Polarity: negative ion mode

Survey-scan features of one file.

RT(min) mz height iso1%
4.00 190.031 5.0e1 -
4.00 325.096 3.8e1 -
4.02 455.102 1.4e1 -
4.03 433.208 5.6e1 -
4.03 813.321 4.2e1 -
4.03 161.047 3.0e1 -
4.03 101.025 1.3e1 -
4.03 390.134 3.5e1 -
4.03 153.096 3.5e1 -
4.03 473.163 1.9e1 -
4.03 532.108 1.3e1 -
4.04 989.362 1.1e1 -
4.04 974.385 9.1e0 -
4.05 650.101 3.8e1 -
4.05 207.030 1.4e1 -
4.06 355.111 4.8e1 -
4.06 468.006 3.5e1 -
4.06 102.952 2.3e1 -
4.06 451.043 1.2e1 -
4.06 101.946 7.1e0 -
4.08 786.209 3.8e1 -
4.08 879.329 2.3e1 -
4.08 231.077 1.0e1 -
4.08 747.260 2.4e1 -
4.08 162.987 9.1e0 -
4.09 223.064 1.4e1 -
4.10 385.125 3.0e1 -
4.10 190.926 1.1e1 -
4.11 388.797 3.0e0 -
4.12 146.936 1.4e1 -
4.12 585.188 1.4e1 -
4.12 811.301 6.1e0 -
4.12 926.353 4.1e0 -
4.12 105.937 4.1e0 -
4.13 668.186 8.1e0 -
4.13 437.057 6.1e0 -
4.13 624.229 4.1e0 -
4.14 112.985 8.1e0 -
4.14 649.662 4.1e0 -
4.15 1003.387 1.4e1 -
4.15 118.995 1.2e1 -
4.15 173.877 1.0e1 -
4.15 567.134 1.0e1 -
4.16 178.854 4.2e0 -
4.17 826.235 4.4e1 28
4.17 648.665 3.9e1 -
4.17 450.060 1.8e1 -
4.17 146.942 1.7e1 -
4.17 917.269 1.6e1 -
4.17 960.339 1.2e1 -
4.17 739.197 8.1e0 -
4.17 178.978 7.5e0 -
4.17 943.175 4.1e0 -
4.18 1023.367 4.1e0 -
4.19 423.016 1.0e1 -
4.19 763.292 7.1e0 -
4.19 431.191 1.2e1 -
4.20 609.199 1.3e1 -
4.20 1075.410 5.1e0 -
4.21 206.977 1.6e1 -
4.21 146.938 1.0e1 -
4.21 813.334 6.8e0 -
4.24 901.263 5.2e1 -
4.25 103.922 1.8e1 -
4.25 115.923 1.1e1 -
4.25 747.229 1.6e1 -
4.26 662.191 4.2e1 -
4.26 777.269 2.1e1 -
4.26 447.049 1.4e1 -
4.28 335.050 5.1e1 -
4.28 969.188 3.4e1 -
4.28 117.933 8.1e0 -
4.28 937.313 4.1e0 -
4.29 915.289 4.4e1 -
4.29 161.048 3.9e1 -
4.29 113.027 1.8e1 -
4.29 609.185 1.5e1 -
4.29 691.126 1.2e1 -
4.30 391.090 2.4e1 -
4.30 1249.283 2.3e1 -
4.30 103.925 1.2e1 -
4.31 134.988 1.2e1 -
4.31 178.977 1.0e1 -
4.34 518.169 5.0e1 31
4.34 146.943 1.5e1 -
4.35 513.210 3.4e1 -
4.35 115.923 1.2e1 -
4.36 595.147 1.6e1 -
4.36 943.341 5.0e1 -
4.36 901.257 2.5e1 -
4.36 945.334 1.3e1 -
4.36 454.154 1.0e1 -
4.36 514.227 9.1e0 -
4.36 162.890 5.1e0 -
4.37 852.141 4.0e1 -
4.37 186.113 3.5e1 -
4.37 431.100 2.7e1 -
4.37 633.275 7.1e0 -
4.38 813.326 1.9e1 -
4.38 811.301 7.4e0 -
